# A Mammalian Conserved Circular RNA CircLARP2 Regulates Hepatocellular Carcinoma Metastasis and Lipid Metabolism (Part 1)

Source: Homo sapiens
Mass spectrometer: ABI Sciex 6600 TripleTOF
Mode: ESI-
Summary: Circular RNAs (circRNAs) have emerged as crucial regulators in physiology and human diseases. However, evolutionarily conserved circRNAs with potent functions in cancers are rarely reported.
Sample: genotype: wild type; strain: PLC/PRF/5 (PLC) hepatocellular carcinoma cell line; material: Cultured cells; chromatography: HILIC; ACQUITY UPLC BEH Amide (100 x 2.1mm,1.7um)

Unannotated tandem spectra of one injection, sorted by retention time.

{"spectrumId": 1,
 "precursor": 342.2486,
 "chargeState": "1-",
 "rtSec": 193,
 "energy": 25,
 "peak_list": [[301.9358,84],[216.5812,91],[206.9151,100],[138.9277,98],[87.3724,46]]}

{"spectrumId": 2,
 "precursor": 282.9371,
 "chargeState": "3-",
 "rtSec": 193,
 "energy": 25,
 "peak_list": [[722.7803,18],[396.4044,14],[277.5821,14],[254.9088,16],[215.8416,20],[214.9495,39],[174.9559,14],[152.9787,30],[146.9607,100],[86.7118,12],[81.0679,12]]}

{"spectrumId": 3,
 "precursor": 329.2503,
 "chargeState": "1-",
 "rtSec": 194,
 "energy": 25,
 "peak_list": [[329.2500,100],[301.9264,20],[285.2603,11],[285.0418,35],[241.0512,72],[197.0610,81],[192.9294,19],[174.9565,55],[148.8984,11],[146.9606,16],[146.9227,36],[90.9326,26]]}

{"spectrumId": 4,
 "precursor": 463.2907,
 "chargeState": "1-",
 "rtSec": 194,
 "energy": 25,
 "peak_list": [[463.2907,100],[258.9270,10],[242.9434,22],[191.9462,13],[190.9285,27],[174.9558,63],[146.9387,17],[100.0986,10],[96.9594,51]]}

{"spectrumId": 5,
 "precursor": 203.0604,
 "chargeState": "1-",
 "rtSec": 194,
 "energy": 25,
 "peak_list": [[203.0602,24],[175.0648,3],[161.0129,100],[158.9976,6],[156.9991,7],[118.9658,8],[114.9380,6]]}

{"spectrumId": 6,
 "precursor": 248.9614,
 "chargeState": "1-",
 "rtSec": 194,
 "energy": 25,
 "peak_list": [[180.9717,4],[180.9235,9],[180.9121,16],[112.9850,100]]}

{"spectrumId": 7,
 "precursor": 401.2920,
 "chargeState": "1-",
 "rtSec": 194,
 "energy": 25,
 "peak_list": [[367.2883,21],[357.0872,81],[344.8326,13],[331.1108,100],[313.0998,46],[301.9391,29],[301.9055,22],[264.9384,19],[264.8770,22],[248.9037,15],[213.9872,52],[180.9728,24],[129.9746,22],[114.9651,13],[112.9847,79],[101.9792,15]]}

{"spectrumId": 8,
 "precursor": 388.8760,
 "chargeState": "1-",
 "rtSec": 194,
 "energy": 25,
 "peak_list": [[304.9140,9],[301.9452,15],[301.9103,14],[276.8980,12],[252.9119,11],[214.2511,11],[214.2313,14],[184.9488,9],[174.9561,100],[146.9605,10],[75.0909,7]]}

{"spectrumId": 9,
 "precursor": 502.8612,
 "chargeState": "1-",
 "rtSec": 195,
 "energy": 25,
 "peak_list": [[435.2906,26],[434.8724,17],[304.9154,100],[301.9416,19],[301.9018,18],[294.9703,9],[223.9904,10],[213.9092,29],[174.9558,57],[174.0675,9],[146.1395,8]]}

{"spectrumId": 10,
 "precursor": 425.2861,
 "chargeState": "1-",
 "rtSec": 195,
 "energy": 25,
 "peak_list": [[425.2856,17],[418.9679,13],[391.2997,100],[364.4007,13],[347.3090,66],[301.9354,31],[288.9391,58],[248.9024,14],[223.0637,16],[214.2730,27],[214.2508,21],[174.9563,83],[158.9783,38],[86.0098,12]]}

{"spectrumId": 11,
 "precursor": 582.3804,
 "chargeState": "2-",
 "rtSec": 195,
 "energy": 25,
 "peak_list": [[522.3568,97],[365.6109,16],[310.9329,38],[310.8731,23],[301.9508,22],[301.9146,33],[297.2828,55],[291.6638,13],[260.3110,16],[242.9442,100],[214.5043,37],[180.7125,16],[174.9565,70],[134.9628,12],[130.9817,12],[120.7886,15],[118.9443,14],[83.6218,14]]}

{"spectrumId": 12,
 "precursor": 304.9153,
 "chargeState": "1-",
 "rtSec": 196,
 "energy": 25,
 "peak_list": [[304.9153,4],[174.9559,100],[146.9608,18]]}
